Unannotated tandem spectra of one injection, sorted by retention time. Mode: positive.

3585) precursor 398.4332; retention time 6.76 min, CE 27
TOP | 398.433
LOW | 363.322	339.323	211.242	207.036	193.004	152.991	149.022	135.054	90.976	82.038

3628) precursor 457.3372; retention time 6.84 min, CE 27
TOP | 457.338
HIGH | 85.028
MID | 398.332	257.265	227.199	86.031
LOW | 397.329	296.301	256.262	228.202	144.101

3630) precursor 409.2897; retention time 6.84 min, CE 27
TOP | 409.289	349.355
HIGH | 84.080
MID | 391.355	364.318	100.075
LOW | 380.387	378.371	308.329	156.137	96.978	90.976	90.045	89.059	85.998	81.889

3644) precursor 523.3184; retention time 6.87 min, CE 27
TOP | 455.331
LOW | 184.072

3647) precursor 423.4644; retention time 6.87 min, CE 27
TOP | 423.464
LOW | 411.026	355.148	332.652	218.918	187.146	158.963	153.132	135.116	133.085	109.100	107.084	95.085	90.976	89.059	82.944	81.069	80.054

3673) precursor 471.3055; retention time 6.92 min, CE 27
TOP | 471.306
MID | 456.131	428.217	406.394	377.436	368.972	339.716	248.098	212.233	189.130	188.128	89.059

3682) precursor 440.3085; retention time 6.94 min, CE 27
TOP | 440.308
LOW | 407.665	350.357	340.318	176.207	168.019	154.163	139.174	101.072	81.000	79.942

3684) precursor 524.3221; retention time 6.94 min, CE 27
TOP | 456.334
MID | 455.330	184.072
LOW | 456.372	456.297	148.864	148.853	148.841	148.831	104.106

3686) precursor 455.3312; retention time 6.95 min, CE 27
TOP | 455.331
LOW | 455.406	455.391	455.271	455.256

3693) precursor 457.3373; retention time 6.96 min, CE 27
TOP | 256.233	255.230	229.234	228.231
HIGH | 457.339	257.265	256.261	228.203	227.199
MID | 401.221	85.028
LOW | 398.332	247.244	246.241	102.091	88.075	86.031

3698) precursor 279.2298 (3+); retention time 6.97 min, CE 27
TOP | 149.022
HIGH | 80.947
MID | 279.230	261.219	243.210	173.499	147.116	123.116	121.100	109.100	95.085	81.069
LOW | 341.044	257.731	253.073	177.089	173.132	169.121	163.111	159.116	149.131	149.095	137.132	135.116	107.085	102.199	93.069	79.054

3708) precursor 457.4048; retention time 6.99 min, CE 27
TOP | 256.234	255.230	229.234	228.231
HIGH | 457.408	257.265
MID | 401.221	256.261	228.203	227.199	85.028
LOW | 247.244	246.241	102.091

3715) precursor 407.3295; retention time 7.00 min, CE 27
TOP | 407.330	361.325
MID | 360.321
LOW | 361.298	339.153	325.384	318.145	285.973	244.041	217.193	200.808	154.026	108.003	95.085

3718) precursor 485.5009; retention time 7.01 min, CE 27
TOP | 256.262
MID | 485.501
LOW | 133.100

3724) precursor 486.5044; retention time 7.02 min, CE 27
TOP | 257.265	256.262
HIGH | 486.504
LOW | 133.100

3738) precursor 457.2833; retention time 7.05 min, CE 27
TOP | 256.233	255.230	229.234	228.231
HIGH | 401.221
MID | 345.159	257.265	256.261	228.203	227.199	85.028
LOW | 457.285	247.245	246.241	102.091	88.075	86.031

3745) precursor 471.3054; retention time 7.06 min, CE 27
TOP | 471.307
HIGH | 411.651	395.261	341.799	309.004	196.775	162.961	113.888	104.047	103.870	89.059

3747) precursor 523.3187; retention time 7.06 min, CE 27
TOP | 455.331
HIGH | 184.072
MID | 463.349	185.075
LOW | 455.294	440.008	406.377	402.162	397.753	357.809	202.173	193.170	187.082

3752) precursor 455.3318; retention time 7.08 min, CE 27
TOP | 455.331
LOW | 455.406	455.391	455.256

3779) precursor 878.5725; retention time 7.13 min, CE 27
TOP | 527.297	471.235	415.172
HIGH | 675.347	619.286	563.224
MID | 731.410	583.359	581.235	579.525	527.341	415.202	219.173
LOW | 755.370	450.235	326.253	276.736	198.837	160.199	107.048

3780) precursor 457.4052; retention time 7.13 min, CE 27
TOP | 256.234	255.230	229.234	228.231
HIGH | 457.411	401.222	284.265	283.261	201.203	200.200
MID | 257.265	256.260	228.203	227.199	85.028
LOW | 345.159	247.245	246.241	102.091

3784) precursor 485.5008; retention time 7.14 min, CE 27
TOP | 256.262
MID | 485.501	284.293	228.231
LOW | 133.100

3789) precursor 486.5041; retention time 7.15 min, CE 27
TOP | 257.265	256.262
HIGH | 486.504
MID | 285.296	229.234	228.231
LOW | 284.294	134.104	133.100

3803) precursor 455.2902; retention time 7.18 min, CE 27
TOP | 455.331
LOW | 455.256

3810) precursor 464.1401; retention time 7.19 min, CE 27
TOP | 361.023
HIGH | 431.084
MID | 360.026	359.026	343.013	167.054	149.044	91.057
LOW | 344.992	342.015	341.015	328.831	326.981	225.041	169.051	168.054	151.040

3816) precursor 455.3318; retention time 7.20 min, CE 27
TOP | 455.331

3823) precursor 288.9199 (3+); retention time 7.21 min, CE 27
TOP | 90.976
HIGH | 220.933
MID | 173.504	173.494
LOW | 758.825	405.800	283.742	199.902	144.074	135.116	118.282	83.299

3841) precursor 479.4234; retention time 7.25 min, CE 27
TOP | 479.423
HIGH | 201.203	200.199
LOW | 430.008	229.234	228.231

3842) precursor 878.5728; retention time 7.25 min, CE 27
TOP | 527.298	471.234	415.171
HIGH | 731.411	675.351	619.287	581.235	563.223	406.963	184.072
MID | 858.676	754.378	651.979	614.356	605.544	406.927	334.765	258.056

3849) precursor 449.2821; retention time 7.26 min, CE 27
TOP | 381.295
HIGH | 90.976
LOW | 329.240

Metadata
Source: Helicoverpa armigera
Mass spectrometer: Thermo Fusion Tribrid Orbitrap
Material: whole larvae
Treatment: artificial diet (control)
Medium: artificial diet
Time: mid response (12-24 h)
Method: positive mode
Sample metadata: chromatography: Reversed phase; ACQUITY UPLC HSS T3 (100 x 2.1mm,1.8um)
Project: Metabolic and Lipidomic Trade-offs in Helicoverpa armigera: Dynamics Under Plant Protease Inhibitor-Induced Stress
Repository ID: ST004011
